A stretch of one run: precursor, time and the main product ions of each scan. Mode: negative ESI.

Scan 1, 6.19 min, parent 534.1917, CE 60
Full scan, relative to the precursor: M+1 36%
    61.9868,100
    68.9665,41
    204.8224,45
    231.9000,49
    311.2731,51
    520.9901,56

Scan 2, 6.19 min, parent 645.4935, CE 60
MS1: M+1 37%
    54.0176,44
    56.0334,43
    61.9869,100
    62.0555,47
    260.0195,49
    465.5603,53
    484.8174,54
    513.9474,56

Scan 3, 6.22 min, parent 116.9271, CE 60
    99.9243,100
    100.9244,8
    116.9273,12

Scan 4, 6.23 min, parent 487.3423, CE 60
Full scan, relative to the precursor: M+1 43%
    60.9916,9
    61.9868,100
    86.0240,9
    119.9773,10

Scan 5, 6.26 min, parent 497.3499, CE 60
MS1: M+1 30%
    64.0015,13
    79.9557,79
    80.9639,53
    96.9585,100
    319.8425,15
    329.7399,14

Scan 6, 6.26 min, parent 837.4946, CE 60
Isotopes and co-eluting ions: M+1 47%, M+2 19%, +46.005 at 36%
    66.6171,61
    78.2590,65
    92.3442,100
    104.3931,72
    144.7355,74
    200.4757,77
    299.4667,72
    401.0937,68
    508.0574,76
    542.2104,84

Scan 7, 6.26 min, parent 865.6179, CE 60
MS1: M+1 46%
    67.1319,22
    90.7712,21
    90.7768,19
    92.3434,100
    104.2406,21
    127.1101,20
    162.7623,20
    240.7819,23
    320.4231,23

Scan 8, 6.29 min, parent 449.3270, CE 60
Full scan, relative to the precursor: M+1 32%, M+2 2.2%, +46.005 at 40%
    73.8741,75
    80.0178,94
    113.0146,100
    226.9865,85

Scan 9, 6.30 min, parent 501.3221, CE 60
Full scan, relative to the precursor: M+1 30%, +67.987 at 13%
    61.9867,18
    69.7042,16
    75.4505,16
    92.3432,100
    184.1527,20
    203.6979,17
    213.0579,17

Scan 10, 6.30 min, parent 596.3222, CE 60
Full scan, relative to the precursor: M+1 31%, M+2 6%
    78.9577,11
    113.8417,8
    118.0282,14
    132.0443,50
    144.0436,13
    147.0309,12
    160.0390,100
    162.0549,20
    173.0907,9
    316.9009,9
    363.0839,11
    527.3514,11

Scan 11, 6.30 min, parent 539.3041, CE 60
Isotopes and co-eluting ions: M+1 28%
    61.9868,40
    79.9558,36
    96.9586,100
    98.8723,8
    376.0613,10
    425.2033,8
    520.9276,10

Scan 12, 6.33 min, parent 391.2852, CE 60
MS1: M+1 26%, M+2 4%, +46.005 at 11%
    63.0136,19
    69.0329,25
    185.0705,25
    345.2804,38
    391.2844,100

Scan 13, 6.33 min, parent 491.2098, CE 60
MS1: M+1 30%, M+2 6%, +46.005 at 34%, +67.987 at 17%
    61.9867,20
    78.9575,100
    91.0766,15
    94.9314,15
    129.0660,16
    248.8309,17

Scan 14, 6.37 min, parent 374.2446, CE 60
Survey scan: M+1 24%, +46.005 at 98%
    52.9417,38
    64.0178,44
    88.0177,47
    124.0754,73
    126.8352,46
    148.0509,86
    207.8328,41
    232.1087,100
    240.9949,46
    317.3827,46
    374.2422,72

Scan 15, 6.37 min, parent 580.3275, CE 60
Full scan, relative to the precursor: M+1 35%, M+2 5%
    61.9868,7
    82.0031,5
    116.0492,100
    131.0365,7
    137.0693,5
    144.0445,58
    146.0597,8
    164.9132,5
    455.0409,5
    474.2698,6

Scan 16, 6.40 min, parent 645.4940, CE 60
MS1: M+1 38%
    61.9868,100
    124.1574,47
    125.1248,44
    156.1065,43
    311.1069,56
    477.9144,52
    507.2869,52

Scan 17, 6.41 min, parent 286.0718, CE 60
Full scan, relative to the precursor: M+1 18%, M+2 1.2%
    80.0253,3
    93.0331,14
    107.0363,100
    122.0597,7

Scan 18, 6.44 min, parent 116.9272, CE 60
    99.9243,100
    100.9241,9
    116.9271,15

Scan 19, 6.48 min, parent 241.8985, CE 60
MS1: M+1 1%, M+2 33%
    61.9869,21
    103.9188,100

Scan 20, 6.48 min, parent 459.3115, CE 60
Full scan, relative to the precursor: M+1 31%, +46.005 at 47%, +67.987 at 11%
    79.0333,94
    83.0210,88
    105.8842,86
    179.9570,100
    318.2546,99
    393.0736,94
    433.8923,100

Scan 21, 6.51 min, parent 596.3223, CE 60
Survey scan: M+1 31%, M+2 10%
    61.9868,17
    78.9576,13
    118.0285,30
    132.0436,19
    160.0389,100
    283.8696,14
    551.5494,17

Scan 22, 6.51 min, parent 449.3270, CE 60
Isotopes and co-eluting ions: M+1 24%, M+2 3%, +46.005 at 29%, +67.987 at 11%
    92.3396,100
    92.3447,91
    135.5215,69
    149.9253,73
    233.4184,71
    306.7124,75
    352.4619,70
    353.7332,64

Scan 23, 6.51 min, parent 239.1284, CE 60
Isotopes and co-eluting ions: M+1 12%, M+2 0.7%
    54.0838,7
    61.9867,33
    94.0606,8
    95.0485,49
    98.8923,8
    101.9234,100
    125.0955,7
    139.0389,70

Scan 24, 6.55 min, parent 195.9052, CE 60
    61.9869,22
    103.9188,100
    160.8410,12

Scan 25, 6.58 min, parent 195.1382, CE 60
    61.9869,21
    103.9188,100
    160.8408,6

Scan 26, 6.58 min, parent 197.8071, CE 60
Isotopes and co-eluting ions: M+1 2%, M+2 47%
    61.9869,48
    72.9696,5
    103.9187,10
    104.9192,7
    141.8353,5
    160.8297,5
    160.8407,40
    162.8382,100
    168.9298,5

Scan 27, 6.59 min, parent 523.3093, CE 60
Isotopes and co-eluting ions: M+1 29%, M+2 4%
    61.9872,4
    79.9559,100
    80.9640,3
    95.9506,14
    96.9587,24
    151.0061,5
    433.9505,3
    523.3094,5

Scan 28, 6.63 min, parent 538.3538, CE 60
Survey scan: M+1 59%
    61.9869,100
    79.9558,25
    96.9585,48
    99.9015,25
    109.9352,24
    342.9134,26

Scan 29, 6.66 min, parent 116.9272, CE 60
    99.9243,100
    100.9245,10
    116.9271,14

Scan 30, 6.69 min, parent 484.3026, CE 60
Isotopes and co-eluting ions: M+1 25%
    61.9869,100

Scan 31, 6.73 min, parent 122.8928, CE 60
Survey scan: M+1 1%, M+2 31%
    57.3439,22
    60.7777,21
    92.3403,100
    113.0623,24

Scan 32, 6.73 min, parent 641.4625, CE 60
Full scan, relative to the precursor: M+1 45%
    61.9869,100
    64.0582,42
    94.9062,48
    107.0120,47
    314.3618,59
    448.4227,62

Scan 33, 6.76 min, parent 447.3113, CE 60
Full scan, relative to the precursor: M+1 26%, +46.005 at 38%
    61.9868,92
    100.1067,80
    115.9572,71
    143.1268,85
    146.8100,83
    246.8280,91
    366.8811,100

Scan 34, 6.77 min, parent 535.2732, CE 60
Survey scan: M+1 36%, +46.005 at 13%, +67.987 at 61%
    74.9030,8
    79.9559,100
    83.0487,20
    95.9506,17
    96.9585,48
    155.1450,8
    203.1210,9
    357.0445,8
    497.1443,8

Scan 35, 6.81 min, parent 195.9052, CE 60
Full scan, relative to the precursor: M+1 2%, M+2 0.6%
    61.9870,20
    103.9188,100
    160.8409,40

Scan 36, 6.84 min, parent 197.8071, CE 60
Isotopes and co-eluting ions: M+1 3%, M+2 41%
    57.9803,5
    61.9868,57
    77.8742,5
    103.9189,9
    104.9192,6
    160.8413,38
    162.8379,100

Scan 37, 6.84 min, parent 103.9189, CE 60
    62.3768,20
    63.3404,18
    64.2888,19
    74.5305,18
    87.9235,92
    91.2775,19
    103.9187,100

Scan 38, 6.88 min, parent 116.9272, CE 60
    99.9243,100
    100.9244,10
    116.9272,15

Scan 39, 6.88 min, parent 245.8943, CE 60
    61.9869,100

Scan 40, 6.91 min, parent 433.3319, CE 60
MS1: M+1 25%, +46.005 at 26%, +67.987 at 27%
    116.9028,79
    162.1863,73
    233.9906,100
    374.2733,89

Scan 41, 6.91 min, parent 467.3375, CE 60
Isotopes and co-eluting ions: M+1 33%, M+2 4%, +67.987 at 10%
    58.9337,39
    61.9869,100
    65.0503,40
    96.9586,76
    156.8190,51
    157.0321,54
    169.9605,45
    380.9178,48

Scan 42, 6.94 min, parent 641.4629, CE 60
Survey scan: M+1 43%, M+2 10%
    58.0166,67
    116.1360,75
    116.9993,83
    132.1694,77
    183.0470,99
    200.8329,93
    332.2451,86
    410.3892,100

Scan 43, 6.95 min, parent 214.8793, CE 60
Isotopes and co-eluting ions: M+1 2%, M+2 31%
    61.9869,54
    122.8928,100
    144.0078,8

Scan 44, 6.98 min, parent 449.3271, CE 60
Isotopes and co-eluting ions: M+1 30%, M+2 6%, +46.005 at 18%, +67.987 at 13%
    57.0329,100
    137.8228,61
    152.0171,62
    403.9464,78

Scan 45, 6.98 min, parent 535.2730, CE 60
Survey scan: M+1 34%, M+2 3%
    51.0345,15
    61.9868,40
    74.9317,16
    79.9558,86
    83.0487,19
    86.9069,16
    95.9508,34
    96.9586,100
    153.8931,18

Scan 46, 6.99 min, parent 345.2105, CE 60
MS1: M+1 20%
    59.1411,54
    91.1796,65
    92.3429,100
    92.7014,92
    110.2932,64
    165.2791,66

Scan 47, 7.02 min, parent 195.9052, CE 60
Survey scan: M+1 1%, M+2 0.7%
    61.9869,22
    103.9189,100
    160.8407,12

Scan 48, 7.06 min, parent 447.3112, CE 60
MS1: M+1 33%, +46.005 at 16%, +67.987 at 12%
    57.0330,100
    75.0872,77
    85.0643,88
    85.9922,69
    92.9136,70

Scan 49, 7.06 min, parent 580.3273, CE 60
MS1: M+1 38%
    61.9867,19
    116.0492,100
    131.0363,14
    144.0441,66
    146.0597,16
    158.9715,3
    287.6812,3
    389.0331,3

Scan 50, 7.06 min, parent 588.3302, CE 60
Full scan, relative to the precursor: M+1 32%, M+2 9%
    61.9869,39
    78.9576,100
    87.0518,18
    125.0080,18
    166.8522,19
    181.8053,20
    223.7639,22
    349.2042,21
    520.9683,27

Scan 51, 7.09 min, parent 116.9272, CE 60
    99.9243,100
    100.9245,9
    116.9271,13

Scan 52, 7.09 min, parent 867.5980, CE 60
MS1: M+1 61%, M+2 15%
    87.9017,79
    178.0853,79
    359.1269,90
    488.9692,98
    577.6885,100
    664.3705,97
    770.7933,89

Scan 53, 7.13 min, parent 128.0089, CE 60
    52.7728,12
    92.3419,100
    97.4726,11
    119.2220,13

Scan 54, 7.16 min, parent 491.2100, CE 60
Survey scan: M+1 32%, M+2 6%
    99.9243,100
    100.9319,10
    115.9193,35
    116.9271,100

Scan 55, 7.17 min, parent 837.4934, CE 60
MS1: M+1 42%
    74.9524,72
    87.9236,70
    103.9187,100
    104.9262,14
    106.9416,16
    264.1948,14
    416.2531,15

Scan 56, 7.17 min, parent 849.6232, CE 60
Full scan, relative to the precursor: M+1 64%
    83.0484,70
    132.9725,47
    271.2566,47
    391.2818,68
    457.3314,100
    459.8650,49
    654.1328,50

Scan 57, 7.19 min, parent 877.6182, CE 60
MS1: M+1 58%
    129.0453,64
    228.9050,70
    249.9039,68
    272.2227,85
    356.0488,65
    389.1696,63
    467.3147,100
    485.3263,80

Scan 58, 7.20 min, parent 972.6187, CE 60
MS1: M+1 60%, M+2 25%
    116.0492,100
    131.0363,21
    144.0442,77
    146.0600,27
    162.0551,3

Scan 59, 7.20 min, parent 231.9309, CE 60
    59.7850,20
    63.0682,17
    69.5722,17
    84.6448,18
    92.3396,21
    92.3447,20
    99.9243,100
    103.5016,22
    171.7617,17

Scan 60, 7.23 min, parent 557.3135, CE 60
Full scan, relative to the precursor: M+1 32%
    61.9868,31
    79.9558,100
    80.9637,46
    96.9584,55
    152.9849,16
    195.7945,7
    476.1550,10

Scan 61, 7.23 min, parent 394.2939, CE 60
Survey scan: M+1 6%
    57.0331,32
    69.0330,100
    79.9559,36
    127.9709,17
    139.8391,19
    268.1326,17
    336.9439,19
    345.2716,41
    346.2786,21
    347.2847,21
    394.2938,24

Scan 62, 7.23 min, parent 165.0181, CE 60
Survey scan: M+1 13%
    92.3438,100
    126.2779,24

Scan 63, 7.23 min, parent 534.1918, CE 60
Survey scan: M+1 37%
    61.9868,100
    79.9559,60
    112.8419,55
    129.9494,45
    146.0000,45
    217.2597,55
    428.1188,54
    521.0042,59

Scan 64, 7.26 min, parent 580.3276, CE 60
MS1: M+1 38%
    61.9869,30
    79.9560,5
    116.0492,100
    131.0364,23
    144.0442,61
    146.0598,22
    209.0603,4

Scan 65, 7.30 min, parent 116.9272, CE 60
    99.9243,100
    100.9245,10
    116.9272,14

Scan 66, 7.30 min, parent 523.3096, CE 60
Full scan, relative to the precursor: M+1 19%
    61.9868,16
    79.9560,54
    80.9639,4
    95.9508,4
    96.9587,100
    98.0210,4
    99.0399,4
    122.0141,3
    140.8512,5
    150.8728,5
    164.0034,4
    521.0410,5

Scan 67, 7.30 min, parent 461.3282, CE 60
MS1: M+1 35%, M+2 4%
    66.0694,88
    271.7721,97
    326.6664,93
    347.2811,100

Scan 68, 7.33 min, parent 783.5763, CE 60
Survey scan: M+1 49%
    69.0331,100
    75.0488,43
    80.9210,57
    81.9430,57
    161.2010,61
    391.2835,80
    520.9952,62
    581.5977,70
    634.8922,65

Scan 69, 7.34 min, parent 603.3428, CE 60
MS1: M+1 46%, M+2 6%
    61.9865,85
    73.0391,100
    129.8462,69
    171.8002,54
    197.9320,55
    375.7579,53
    499.9348,60
    584.3741,64

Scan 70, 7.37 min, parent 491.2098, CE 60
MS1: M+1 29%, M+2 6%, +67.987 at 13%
    61.9867,64
    76.0627,36
    77.9376,35
    103.9189,100
    116.9278,48
    319.0905,48

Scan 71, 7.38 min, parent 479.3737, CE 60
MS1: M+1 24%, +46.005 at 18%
    57.0245,46
    57.0332,50
    96.9586,100
    167.9660,60
    333.6694,60
    438.1825,61

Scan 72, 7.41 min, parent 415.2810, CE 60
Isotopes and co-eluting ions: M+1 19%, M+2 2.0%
    58.0280,6
    72.0436,10
    74.0231,36
    87.0549,100
    99.0550,68
    115.0495,9

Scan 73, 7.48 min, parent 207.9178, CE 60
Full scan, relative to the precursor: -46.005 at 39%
    57.3690,6
    61.9869,100
    92.3417,42
    93.1902,7
    105.2214,7
    114.8933,9
    127.8689,8
    141.2189,7
    171.7053,9

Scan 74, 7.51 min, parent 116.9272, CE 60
    99.9244,100
    100.9245,10
    116.9272,15

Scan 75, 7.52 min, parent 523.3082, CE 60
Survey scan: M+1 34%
    74.0034,8
    79.9557,34
    96.9586,100
    171.8853,8
    520.9795,9

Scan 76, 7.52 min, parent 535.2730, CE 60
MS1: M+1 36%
    57.0740,5
    61.9867,27
    79.9558,32
    95.9505,10
    96.9587,100
    339.8396,7

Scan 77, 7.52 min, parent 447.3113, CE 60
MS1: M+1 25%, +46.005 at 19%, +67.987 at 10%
    143.0374,100
    278.3373,86
    280.0932,100
    301.9680,90

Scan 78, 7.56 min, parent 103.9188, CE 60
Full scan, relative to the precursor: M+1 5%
    63.0482,59
    63.5824,64
    71.8164,69
    78.7157,71
    87.9231,64
    91.5475,79
    92.3398,75
    103.9187,100

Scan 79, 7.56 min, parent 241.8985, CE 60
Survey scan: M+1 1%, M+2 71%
    61.9868,21
    103.9188,100

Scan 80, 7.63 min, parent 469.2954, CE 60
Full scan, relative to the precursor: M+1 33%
    53.0041,38
    61.9867,100
    79.0035,44
    138.9316,47
    281.7225,49
    285.9869,46

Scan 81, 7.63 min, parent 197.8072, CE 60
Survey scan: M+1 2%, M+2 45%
    61.9868,17
    160.8410,30
    162.8380,100

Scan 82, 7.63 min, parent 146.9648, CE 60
    61.9869,100
    87.9239,5

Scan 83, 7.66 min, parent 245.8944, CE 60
    61.9869,100

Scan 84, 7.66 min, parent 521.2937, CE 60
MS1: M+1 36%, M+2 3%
    64.0640,7
    78.9577,12
    79.9558,100
    95.9507,9
    96.9586,78
    151.0059,7
    291.9254,7
    334.7130,6
    427.7696,7
    519.3829,7

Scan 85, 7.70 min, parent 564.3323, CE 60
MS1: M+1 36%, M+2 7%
    58.9449,72
    59.9767,70
    61.9867,77
    124.9763,79
    127.0254,81
    146.1659,72
    245.3016,91
    293.1508,100
    314.1010,80
    331.9585,79
    388.3780,76
    450.0324,97
    482.3466,81
    551.1915,85

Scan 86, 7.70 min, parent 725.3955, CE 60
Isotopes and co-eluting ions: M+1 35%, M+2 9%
    59.0123,20
    92.3439,100
    287.6634,22
    296.7365,25
    323.4148,24

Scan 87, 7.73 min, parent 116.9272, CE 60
    99.9243,100
    100.9244,11
    116.9271,14

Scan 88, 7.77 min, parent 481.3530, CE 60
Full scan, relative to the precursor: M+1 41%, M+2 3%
    63.9446,38
    96.9586,100
    173.8758,55
    229.8742,46
    246.7354,51
    262.0710,49
    380.8936,58
    423.8041,51

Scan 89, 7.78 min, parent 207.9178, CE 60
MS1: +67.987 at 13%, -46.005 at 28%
    54.9153,9
    56.6761,7
    57.0999,7
    61.9868,100
    69.9556,8
    92.3442,10
    100.7143,11
    139.7868,9
    153.6942,10
    161.6600,10
    204.6702,10

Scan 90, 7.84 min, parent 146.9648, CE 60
    58.9574,5
    61.9869,100
    87.9237,10

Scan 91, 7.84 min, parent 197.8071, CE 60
    61.9869,40
    65.9867,4
    70.9443,4
    160.8411,30
    162.8379,100
    184.1713,5

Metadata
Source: Rattus norvegicus
MS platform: Thermo Q Exactive Orbitrap
Health: CCl4-induced liver fibrosis
Dose: 0.315 g/kg body weight
Treatment: Rhododendron molle extract
Material: feces
Time: 2 weeks
Study: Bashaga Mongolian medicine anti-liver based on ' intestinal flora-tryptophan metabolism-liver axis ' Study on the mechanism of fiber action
